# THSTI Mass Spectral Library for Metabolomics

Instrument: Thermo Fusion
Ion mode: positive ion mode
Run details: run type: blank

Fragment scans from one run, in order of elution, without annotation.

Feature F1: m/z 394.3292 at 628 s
mz,intensity
380.985,100
310.146,86
189.052,88
96.106,85
69.024,92
62.022,82

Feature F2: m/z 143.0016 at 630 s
mz,intensity
119.020,4
113.964,9
106.005,4
105.004,11
100.025,6
86.993,19
84.960,100
82.040,4

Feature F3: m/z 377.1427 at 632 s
mz,intensity
312.357,27
232.930,100
214.919,34
204.875,27
186.923,32
177.227,27
114.050,24
102.894,27
78.998,24
73.022,28

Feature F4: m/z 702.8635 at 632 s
mz,intensity
651.863,6
533.861,5
334.905,5
288.923,7
226.952,100
220.936,6
158.964,55
145.813,5
134.946,5
112.989,5
103.078,5
90.977,42
69.879,4

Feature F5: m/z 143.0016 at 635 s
mz,intensity
113.964,7
105.004,19
102.971,6
100.025,6
86.993,12
84.960,100

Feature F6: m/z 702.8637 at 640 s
mz,intensity
687.434,4
478.179,4
320.099,4
288.924,5
226.951,100
220.935,6
158.964,52
90.977,27

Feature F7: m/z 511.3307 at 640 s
mz,intensity
361.190,8
357.194,8
344.183,6
343.179,77
325.169,22
221.033,35
217.039,8
203.023,100
185.012,34
90.977,9

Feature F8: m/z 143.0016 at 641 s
mz,intensity
124.943,4
113.964,4
105.004,12
102.971,6
100.025,8
87.994,4
86.993,17
84.960,100
72.082,4

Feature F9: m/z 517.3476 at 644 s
mz,intensity
450.367,13
449.360,100
309.206,7
90.977,7

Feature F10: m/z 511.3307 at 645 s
mz,intensity
361.190,9
357.195,5
344.183,5
343.179,80
325.169,23
221.033,28
217.038,9
203.023,100
185.012,33
90.977,7

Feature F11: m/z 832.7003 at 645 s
mz,intensity
449.361,9
407.333,5
406.329,54
361.330,9
360.324,100
288.922,23
220.936,8

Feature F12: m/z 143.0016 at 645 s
mz,intensity
105.004,18
102.971,7
86.993,16
84.960,100

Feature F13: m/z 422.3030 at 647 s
mz,intensity
416.163,7
395.303,7
394.300,100
376.319,11
376.291,49
124.989,7
94.886,7
90.977,28
79.993,8
66.982,6

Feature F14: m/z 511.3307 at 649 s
mz,intensity
361.189,9
357.195,5
344.182,6
343.179,83
325.169,24
221.033,32
217.038,10
203.023,100
185.012,35
90.977,5

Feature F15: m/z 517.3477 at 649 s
mz,intensity
450.366,16
449.360,100
309.206,5
300.758,4
241.780,4
90.977,7

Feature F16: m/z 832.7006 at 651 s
mz,intensity
493.146,6
436.037,6
406.330,68
372.752,6
360.324,100
288.922,52
220.936,10
219.251,5
199.943,5

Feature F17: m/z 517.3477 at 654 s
mz,intensity
512.878,7
449.360,100
375.791,8
250.309,7
224.213,6
187.932,7
158.965,8
90.977,15

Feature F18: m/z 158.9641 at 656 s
mz,intensity
135.051,5
117.040,17
105.004,6
102.970,12
86.993,5
84.960,100

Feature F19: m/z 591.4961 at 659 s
mz,intensity
591.502,46
564.483,31
356.010,32
350.896,29
322.222,29
288.923,43
239.973,31
220.935,44
207.145,27
182.087,27
164.812,28
158.078,34
90.977,100
90.974,32

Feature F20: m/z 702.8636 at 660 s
mz,intensity
588.967,6
541.585,5
384.737,5
350.897,5
335.401,4
288.923,7
272.734,5
226.952,100
220.936,7
219.825,5
158.964,52
147.976,5
90.977,35

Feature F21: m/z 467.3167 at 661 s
mz,intensity
467.319,100
451.677,50
172.088,39
161.861,46
90.977,99
81.064,39
80.949,50
52.992,47

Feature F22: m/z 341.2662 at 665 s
mz,intensity
341.266,100
239.811,5
228.010,5
153.900,5
102.092,6
90.977,25
90.974,5
88.076,6
80.948,8

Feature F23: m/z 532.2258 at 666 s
mz,intensity
530.618,5
473.036,5
469.557,5
376.321,14
375.199,6
360.326,22
359.313,8
358.308,100
221.776,5
181.220,4
97.102,7
95.086,5
92.988,5
90.977,6

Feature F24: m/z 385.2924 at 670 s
mz,intensity
385.292,100
235.049,24
218.043,3
217.038,74
203.024,7
199.029,12
185.012,13

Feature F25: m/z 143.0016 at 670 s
mz,intensity
105.004,17
102.971,8
100.025,10
86.993,14
84.960,100

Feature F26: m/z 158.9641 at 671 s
mz,intensity
135.051,6
117.040,18
105.004,5
102.971,10
99.030,5
84.960,100

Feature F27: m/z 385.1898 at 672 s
mz,intensity
235.049,28
231.055,8
217.038,100
203.024,10
199.028,18
185.012,16

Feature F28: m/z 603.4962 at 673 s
mz,intensity
321.947,33
300.710,29
287.189,28
235.021,26
140.879,32
90.977,100
84.055,27
78.075,28

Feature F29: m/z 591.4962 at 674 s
mz,intensity
591.499,54
435.762,27
293.030,30
288.871,26
220.936,45
153.118,26
90.977,100
72.921,24

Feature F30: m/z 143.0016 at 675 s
mz,intensity
105.004,15
102.971,15
100.025,5
86.993,15
84.960,100

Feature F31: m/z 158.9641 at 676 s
mz,intensity
135.051,5
117.040,17
105.004,8
102.970,13
99.030,4
86.993,5
84.960,100

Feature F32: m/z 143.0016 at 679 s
mz,intensity
105.004,14
102.971,5
86.993,13
84.960,100

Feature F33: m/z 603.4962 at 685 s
mz,intensity
603.503,35
553.532,33
525.200,37
514.608,34
409.268,32
384.908,32
384.873,38
350.893,30
308.692,30
258.230,33
220.936,29
166.189,29
96.071,34
90.977,100

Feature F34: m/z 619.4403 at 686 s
mz,intensity
619.440,100
521.997,1
495.364,1
448.886,1
357.148,1
296.745,1
288.922,4
278.894,2
220.934,8
163.039,1
136.995,1
90.977,8
74.103,1

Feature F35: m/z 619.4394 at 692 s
mz,intensity
619.440,100
589.944,2
567.623,1
345.915,1
289.927,2
288.924,5
220.935,7
195.241,1
186.963,1
109.877,2
90.977,3
64.980,2

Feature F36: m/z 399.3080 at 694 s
mz,intensity
399.308,100
339.223,8
321.210,10
310.020,1
83.940,1
80.949,2
62.952,2

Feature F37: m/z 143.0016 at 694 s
mz,intensity
113.964,4
105.004,15
102.971,7
100.025,5
86.993,12
84.960,100

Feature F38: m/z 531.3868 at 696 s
mz,intensity
531.387,100
484.058,2
402.011,2
397.196,2
353.077,2
306.054,2
296.962,2
281.024,2
256.279,2
254.276,2
237.185,2
213.167,2
131.001,3
109.040,2
98.067,2
59.043,3
50.904,2

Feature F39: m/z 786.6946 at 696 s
mz,intensity
450.366,6
449.360,100
309.206,4
193.078,4
90.977,5

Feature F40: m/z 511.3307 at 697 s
mz,intensity
480.318,5
361.192,5
344.184,6
343.179,92
325.171,24
259.087,7
221.035,23
203.023,100
185.012,31
118.129,5
90.977,17

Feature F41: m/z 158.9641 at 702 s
mz,intensity
135.051,5
117.040,17
105.004,6
102.970,10
99.030,5
84.960,100

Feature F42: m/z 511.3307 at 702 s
mz,intensity
466.771,8
384.446,10
343.179,93
335.794,7
221.034,18
203.023,100
185.013,21
173.867,7
169.034,7
90.977,30
74.957,8
54.009,7

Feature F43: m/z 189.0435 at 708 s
mz,intensity
174.790,5
164.173,5
102.971,8
84.960,100
56.034,4

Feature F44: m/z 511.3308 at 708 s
mz,intensity
508.551,21
405.907,20
360.428,21
359.227,19
343.182,95
306.909,20
221.035,26
220.938,21
203.024,100
185.013,41
107.139,19
90.977,27
72.934,20

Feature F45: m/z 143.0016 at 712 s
mz,intensity
108.945,4
105.004,13
102.971,8
100.025,5
86.993,14
84.960,100

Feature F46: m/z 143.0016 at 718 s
mz,intensity
113.964,7
105.004,13
102.971,11
86.993,5
84.960,100

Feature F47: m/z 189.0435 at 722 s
mz,intensity
185.894,7
150.817,7
131.988,7
84.960,100
84.884,8
73.986,7
59.944,7
55.891,6

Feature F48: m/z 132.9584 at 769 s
mz,intensity
123.015,6
119.020,10
105.070,5
105.003,100
90.948,22
86.993,94

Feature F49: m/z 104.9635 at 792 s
mz,intensity
96.996,21
95.050,16
95.017,24
93.037,19
91.058,100
90.948,43
81.001,26
74.005,4
59.906,5

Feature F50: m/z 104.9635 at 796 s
mz,intensity
96.996,25
96.992,5
95.050,8
95.017,27
93.037,6
91.058,100
90.948,43
81.001,18
79.055,4
77.947,5
62.909,5
54.006,5

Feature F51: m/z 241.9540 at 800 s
mz,intensity
214.932,6
210.937,6
196.922,6
169.933,100
151.978,5
141.141,5
89.109,5
61.051,5
